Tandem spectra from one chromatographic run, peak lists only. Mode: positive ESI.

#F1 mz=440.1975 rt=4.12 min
strong (>30%): 177.056
medium (5-30%): 413.209 341.188 325.104 293.085 291.135 237.122 195.052 178.060 146.027 145.027 123.121
weak (<5%): 364.141 193.033

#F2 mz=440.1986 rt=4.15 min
strong (>30%): 177.055
medium (5-30%): 308.072 178.062 145.029
weak (<5%): 411.114 402.297 352.094 325.112 301.885 291.140 265.156 262.064 143.085 81.070

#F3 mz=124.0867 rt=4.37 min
strong (>30%): 124.085
medium (5-30%): 84.957 84.044 83.061

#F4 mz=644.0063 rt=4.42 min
strong (>30%): 644.016
medium (5-30%): 623.068 591.161 567.312 537.687 521.810 452.120 410.926 346.916 293.082 279.085 208.011 196.119 109.067

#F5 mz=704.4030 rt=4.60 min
strong (>30%): 704.395
medium (5-30%): 644.024 455.222 336.155 310.175 308.071 290.151 265.927 255.033 245.132 228.103 165.087 146.061 84.081

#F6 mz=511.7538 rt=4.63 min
strong (>30%): 500.750 500.246
medium (5-30%): 511.748 502.244 501.253 491.980 491.743 482.095 481.087 335.030 293.022 279.043 261.030 107.083

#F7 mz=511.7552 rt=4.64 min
strong (>30%): 500.748 500.249
medium (5-30%): 501.747 501.249 491.249 482.087 481.089 425.096 335.026 280.061 279.041 198.032 189.007 175.150

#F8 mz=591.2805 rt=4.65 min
strong (>30%): 591.276 384.150 343.164 203.084 146.061
medium (5-30%): 327.216 282.109 268.097 239.109 236.107 208.138 180.138 120.083 118.069

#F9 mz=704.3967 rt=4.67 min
strong (>30%): 704.403 455.231
medium (5-30%): 702.404 644.000 456.241 395.239 310.183 290.158 283.157 248.164 225.275 207.099 146.062 84.078

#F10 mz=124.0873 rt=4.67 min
strong (>30%): 124.086
weak (<5%): 84.040

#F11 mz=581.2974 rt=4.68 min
strong (>30%): 581.299 384.154 203.081 198.146 146.063
medium (5-30%): 385.158 327.127 297.126 265.085 247.075 236.107 170.159 120.077 118.065

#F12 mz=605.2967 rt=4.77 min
strong (>30%): 605.295 384.156 146.061
medium (5-30%): 385.163 367.218 329.190 321.018 310.106 237.111 236.109 217.096 203.078 120.081 100.047

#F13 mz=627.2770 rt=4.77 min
strong (>30%): 624.036
medium (5-30%): 627.274 625.043 624.842 623.023 584.205 457.995 455.984 415.983 333.181 301.152 266.932 250.122 245.939

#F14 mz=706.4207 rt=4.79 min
strong (>30%): 706.412 644.010
medium (5-30%): 704.402 703.383 455.230 410.319 336.152 310.174 293.145 252.196 184.124 146.062 133.914 101.110

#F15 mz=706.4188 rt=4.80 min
strong (>30%): 706.417 644.011
medium (5-30%): 704.417 455.233 428.240 336.156 310.177 290.154 274.145 257.126 151.112 146.063 129.105 99.985

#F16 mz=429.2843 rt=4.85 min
strong (>30%): 429.286
medium (5-30%): 368.152 334.076 299.245 272.921 257.000 235.011 225.095 225.047 205.014 197.037 185.144 140.065 83.086

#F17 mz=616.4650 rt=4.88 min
strong (>30%): 558.015 540.005 475.998 393.972 331.959 289.942 287.950 248.917 247.932 246.925 245.937 228.912 204.974 117.094

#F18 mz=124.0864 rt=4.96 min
strong (>30%): 124.087
weak (<5%): 84.065

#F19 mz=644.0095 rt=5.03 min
strong (>30%): 644.012
medium (5-30%): 642.388 607.054 533.241 528.190 517.015 515.115 474.841 473.923 444.505 317.828 283.095 185.039 175.114

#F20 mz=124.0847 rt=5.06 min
strong (>30%): 124.087
medium (5-30%): 103.067
weak (<5%): 107.060 84.052

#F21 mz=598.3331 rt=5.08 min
strong (>30%): 355.261 208.061 162.056
medium (5-30%): 595.386 572.433 356.256 282.976 254.198 221.165 209.065 208.035 197.126 190.049 124.080

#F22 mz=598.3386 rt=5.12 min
strong (>30%): 355.266 208.059 162.055 146.058
medium (5-30%): 595.320 385.156 373.278 356.271 321.225 239.178 209.060 203.081 198.129 190.047

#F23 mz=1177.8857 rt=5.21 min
strong (>30%): 357.280
medium (5-30%): 787.599 786.597 785.593 375.290 358.281
weak (<5%): 786.536 749.558 393.291 376.291 359.288 321.259 275.204 243.211

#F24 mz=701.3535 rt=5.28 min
strong (>30%): 701.353
medium (5-30%): 657.006 644.017 570.569 546.788 514.119 489.855 484.308 419.717 391.980 374.081 184.075 168.107 147.009

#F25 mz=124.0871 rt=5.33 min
strong (>30%): 124.086
medium (5-30%): 124.040 123.093
weak (<5%): 123.060 123.045

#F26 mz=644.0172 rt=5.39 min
strong (>30%): 644.017
medium (5-30%): 594.951 562.875 507.860 505.882 493.744 463.008 440.398 432.390 365.916 349.033 270.875 221.005 115.074

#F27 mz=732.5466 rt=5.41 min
strong (>30%): 666.111 652.799 627.008 617.056 397.143 395.867 374.154 355.032 314.175 291.211 263.237 233.169 176.137 119.099

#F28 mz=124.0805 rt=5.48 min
strong (>30%): 83.061
medium (5-30%): 108.044 107.064

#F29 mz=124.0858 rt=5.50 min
strong (>30%): 124.087
weak (<5%): 107.059

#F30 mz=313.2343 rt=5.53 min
strong (>30%): 313.237
medium (5-30%): 297.241 257.176 194.102 159.004 149.060 125.052
weak (<5%): 305.131 254.126 238.116 221.065 191.181 150.060 107.079

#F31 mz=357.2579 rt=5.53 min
strong (>30%): 355.277 343.941 337.270 327.192 325.162 313.905 311.145 283.227 264.914 233.084 232.936 177.088 163.149 147.043

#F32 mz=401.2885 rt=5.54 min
strong (>30%): 401.289
medium (5-30%): 399.331 391.010 384.319 383.335 327.212 319.090 299.083 278.116 146.109 123.116
weak (<5%): 315.991 302.135 133.057

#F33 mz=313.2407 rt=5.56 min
strong (>30%): 149.058 125.033
medium (5-30%): 295.116 279.234 247.092 223.068 190.111 189.044 176.969 158.933 141.052 122.071 95.085 84.956

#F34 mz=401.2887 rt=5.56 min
strong (>30%): 401.289
medium (5-30%): 399.321 378.001 356.897 321.856 311.107 286.986 278.292 247.916 246.924 237.858 219.202 152.031 145.102

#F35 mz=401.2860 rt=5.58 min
strong (>30%): 401.289
medium (5-30%): 399.300 387.864 385.195 381.029 367.005 360.736 357.838 344.135 314.986 291.951 231.139 194.083 105.039

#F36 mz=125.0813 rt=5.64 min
strong (>30%): 108.048 107.064 102.968 84.957

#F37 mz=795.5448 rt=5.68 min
strong (>30%): 795.548
weak (<5%): 792.107 759.025 722.357 695.318 646.723 562.299 518.526 317.200 261.104 184.074 179.109 139.029 104.109

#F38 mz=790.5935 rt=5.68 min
strong (>30%): 790.602 184.069 168.038 117.091
medium (5-30%): 787.674 749.280 586.198 543.075 380.448 349.091 334.062 185.077 175.135 118.088

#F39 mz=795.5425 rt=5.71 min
strong (>30%): 795.549
weak (<5%): 791.589 789.028 706.913 680.303 654.320 589.957 373.310 370.136 184.074 175.131 147.048 136.929 86.097

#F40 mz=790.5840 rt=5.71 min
strong (>30%): 790.581
medium (5-30%): 787.616 773.603 766.520 754.043 737.182 672.368 414.315 331.222 247.014 184.074 179.013 175.139 151.004

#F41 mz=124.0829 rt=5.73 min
strong (>30%): 124.087
weak (<5%): 107.053 96.059 84.959

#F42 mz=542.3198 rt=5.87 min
strong (>30%): 483.246 337.272 146.982
medium (5-30%): 540.300 540.106 539.391 539.337 484.260 324.030 273.066 176.903 138.103 104.110 86.095

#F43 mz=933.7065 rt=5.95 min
strong (>30%): 635.459 355.218 337.210
medium (5-30%): 638.428 637.459 636.463 636.391 356.216 343.224 338.209 320.196 319.193
weak (<5%): 327.891 295.153

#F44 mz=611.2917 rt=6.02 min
strong (>30%): 611.284
medium (5-30%): 567.295 539.263 538.256 466.235 465.228 421.247
weak (<5%): 591.659 586.253 578.558 565.279 507.231 479.238 407.213

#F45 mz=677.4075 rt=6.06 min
strong (>30%): 677.411
medium (5-30%): 629.593 619.177 590.021 538.517 490.142 459.774 371.929 371.218 365.139 352.814 337.218 304.031 163.115

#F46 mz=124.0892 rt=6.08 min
strong (>30%): 124.086
weak (<5%): 84.043

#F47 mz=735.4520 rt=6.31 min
strong (>30%): 735.448
medium (5-30%): 732.523 691.432 689.449 679.226 651.117 639.231 622.008 431.906 306.283 190.206 184.075 177.113 140.075

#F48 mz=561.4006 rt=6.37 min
strong (>30%): 561.393
medium (5-30%): 559.319 453.118 409.470 383.204 379.908 373.228 367.333 236.971 211.087 203.074 165.069 163.031 104.110

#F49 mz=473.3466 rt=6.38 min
strong (>30%): 473.349
medium (5-30%): 341.124 340.678 285.114 255.916 255.116 237.119 229.987 197.084 195.024 145.046 140.080 137.131 133.085

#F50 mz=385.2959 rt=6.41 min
strong (>30%): 385.296
medium (5-30%): 383.272 369.122 366.351 358.238 300.271 300.232 283.260 236.071 200.993 148.056 146.079 137.082 108.053

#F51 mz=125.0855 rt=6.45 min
strong (>30%): 84.956 84.043 83.063

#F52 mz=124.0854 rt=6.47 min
strong (>30%): 124.087
weak (<5%): 109.530 107.060

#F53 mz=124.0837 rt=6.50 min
strong (>30%): 124.086
weak (<5%): 117.958 116.973 84.057

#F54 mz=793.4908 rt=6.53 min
strong (>30%): 793.494
medium (5-30%): 790.878 790.717 789.542 748.477 747.544 747.489 543.391 301.161 256.139 253.903 184.073 168.045 87.046

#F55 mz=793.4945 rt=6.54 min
strong (>30%): 793.494
medium (5-30%): 789.709 789.545 749.474 747.475 735.739 653.329 87.043
weak (<5%): 539.251 525.953 337.252 313.269 186.087 153.120

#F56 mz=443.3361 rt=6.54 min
strong (>30%): 443.333
medium (5-30%): 425.339 424.194 357.205 315.104 281.266 240.110 174.011 151.078
weak (<5%): 356.097 321.242 257.001 133.102 81.066

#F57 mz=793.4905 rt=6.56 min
strong (>30%): 793.496
medium (5-30%): 789.546 773.569 747.487 745.237 744.037 688.176 429.177 353.199 262.081 211.150 184.074 140.070 125.089

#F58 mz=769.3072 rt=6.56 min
strong (>30%): 594.283 593.278
medium (5-30%): 769.315 595.278 586.852 561.247 534.259 533.248 493.276 491.131 184.072 163.102 145.091 77.056

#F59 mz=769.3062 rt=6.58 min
strong (>30%): 769.308 594.275 593.280
medium (5-30%): 724.284 593.206 555.189 533.248 480.915 460.225 396.657 284.943 196.869 184.073 87.040

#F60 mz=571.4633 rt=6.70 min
strong (>30%): 371.227 89.058
medium (5-30%): 553.430 483.251 465.381 398.968 372.226 337.119 313.272 177.112 155.012 133.088 107.068 83.078

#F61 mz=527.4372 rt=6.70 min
strong (>30%): 527.435 525.354 341.306 327.205 184.073 89.063
medium (5-30%): 524.385 512.147 510.153 421.268 347.040 339.289 328.209 177.108

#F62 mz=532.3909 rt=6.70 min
strong (>30%): 532.390 530.169
medium (5-30%): 529.161 514.159 513.145 511.162 495.305 481.117 475.364 393.239 381.286 213.058 99.086 86.095

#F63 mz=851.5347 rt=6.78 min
strong (>30%): 851.541
medium (5-30%): 848.562 847.585 808.752 806.536 805.528 748.489 717.635 545.267 378.271 335.187 217.070 147.009 88.048

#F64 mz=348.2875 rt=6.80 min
strong (>30%): 348.286
medium (5-30%): 262.254 232.090 230.147 195.104 191.181 142.968 139.093 137.094 134.975 134.103 101.063 95.087 86.119

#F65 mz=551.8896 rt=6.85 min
strong (>30%): 549.378 544.342 503.975 487.339 452.984 407.298 363.294 313.156 300.925 233.159 184.074 173.038 133.083 89.059

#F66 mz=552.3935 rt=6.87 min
strong (>30%): 550.258 548.351 543.398 487.313 446.178 404.208 321.923 277.172 273.170 244.184 215.151 186.124 167.069 157.118

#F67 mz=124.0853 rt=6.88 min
strong (>30%): 124.087
weak (<5%): 83.062

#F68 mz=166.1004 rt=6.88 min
strong (>30%): 166.098 124.087
medium (5-30%): 125.074 124.063 108.007 99.051 84.038
weak (<5%): 140.975 120.083 107.059

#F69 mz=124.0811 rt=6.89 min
strong (>30%): 107.061 83.059

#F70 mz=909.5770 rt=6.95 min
strong (>30%): 909.581
medium (5-30%): 906.635 905.639 904.882 864.571 580.197 559.656 457.191 442.882 317.055 283.017 228.119 195.970 87.042

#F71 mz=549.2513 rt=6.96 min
strong (>30%): 549.250
medium (5-30%): 522.252 521.253 461.200 434.213 433.201 421.248 419.224 405.208 391.195
weak (<5%): 487.285 450.253 447.223 432.196

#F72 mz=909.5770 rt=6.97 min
strong (>30%): 909.576
medium (5-30%): 906.630 906.545 905.632 874.921 864.549 863.581 510.261 283.002 226.117 209.119 207.013 200.953 141.070

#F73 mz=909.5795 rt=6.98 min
strong (>30%): 909.580
medium (5-30%): 906.641 905.635 863.608 863.556 805.565 718.747 707.701 548.400 442.858 236.970 207.004 95.079 87.043

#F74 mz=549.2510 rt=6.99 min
strong (>30%): 549.250
medium (5-30%): 521.250 487.280 461.205 434.210 433.201 421.244 405.208 392.197 391.184 341.306 146.980 128.956 104.107

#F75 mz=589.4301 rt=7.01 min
strong (>30%): 589.429
medium (5-30%): 409.310 343.170 329.168 271.061 209.078 128.953
weak (<5%): 507.931 487.292 464.992 421.168 387.167 342.936 163.126

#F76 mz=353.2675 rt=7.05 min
strong (>30%): 353.268
weak (<5%): 351.347 331.293 331.056 321.315 313.293 312.219 233.026 184.978 184.072 180.081 147.089 117.074 81.071

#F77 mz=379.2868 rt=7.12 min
strong (>30%): 379.282
medium (5-30%): 376.763 193.014 95.084
weak (<5%): 377.295 319.155 236.233 199.025

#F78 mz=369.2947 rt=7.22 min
strong (>30%): 367.424 367.231 367.115 354.307 313.151 310.109 309.203 289.169 253.936 242.065 217.162 195.977 181.088 158.100

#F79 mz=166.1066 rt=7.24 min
strong (>30%): 124.088
medium (5-30%): 162.003 149.069 126.079 125.981 125.094 123.094 120.980
weak (<5%): 148.086 107.085

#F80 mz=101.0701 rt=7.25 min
strong (>30%): 101.072
medium (5-30%): 98.009

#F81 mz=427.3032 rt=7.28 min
strong (>30%): 427.306
medium (5-30%): 425.312 237.120 213.110 117.090 97.098
weak (<5%): 425.141 288.131 167.132 165.814 160.081 158.963 105.033 90.977

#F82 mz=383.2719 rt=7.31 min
strong (>30%): 381.335 381.173 381.101 300.969 289.142 264.273 255.125 184.889 184.073 148.009 147.051 143.090 129.072 95.087

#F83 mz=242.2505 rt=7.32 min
strong (>30%): 242.254 226.216 225.073 200.119 195.975 111.077 97.098
medium (5-30%): 218.980 136.088 98.095 84.080

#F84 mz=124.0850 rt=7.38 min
strong (>30%): 124.087
medium (5-30%): 83.060
weak (<5%): 121.072 107.059

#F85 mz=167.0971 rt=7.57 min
strong (>30%): 124.088
medium (5-30%): 167.095 152.005 151.013 150.067 149.015 135.006 125.090 125.074 107.060
weak (<5%): 149.126

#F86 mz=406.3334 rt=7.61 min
strong (>30%): 406.336
medium (5-30%): 404.333 360.327 360.283 341.236 319.002 264.270 184.075 170.948 165.020 157.103 149.096 149.031 145.032

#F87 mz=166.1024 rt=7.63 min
strong (>30%): 166.100 124.087
medium (5-30%): 148.089 125.076 107.054 101.852 85.043 84.037 81.043
weak (<5%): 151.013

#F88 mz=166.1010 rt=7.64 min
strong (>30%): 166.099 124.086
medium (5-30%): 148.086 125.071 120.078
weak (<5%): 149.081 109.102 109.052 84.043 83.058 81.041 80.948

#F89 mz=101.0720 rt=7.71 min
strong (>30%): 101.071
medium (5-30%): 98.007

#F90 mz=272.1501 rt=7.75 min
strong (>30%): 272.150 270.282
medium (5-30%): 232.126 230.139 197.022 188.050 185.142 184.137 170.060 148.088 113.094 82.064

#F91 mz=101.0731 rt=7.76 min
strong (>30%): 101.071
medium (5-30%): 98.009 84.087 83.083 82.065

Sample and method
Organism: Homo sapiens
MS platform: impact
Run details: clinical group: healthy; extract: ethanol-water (9:1); material: feces; method: C18 reverse phase, ESI positive, Maxis Impact HD; time: day 24
Dataset: Malawi Legume Study
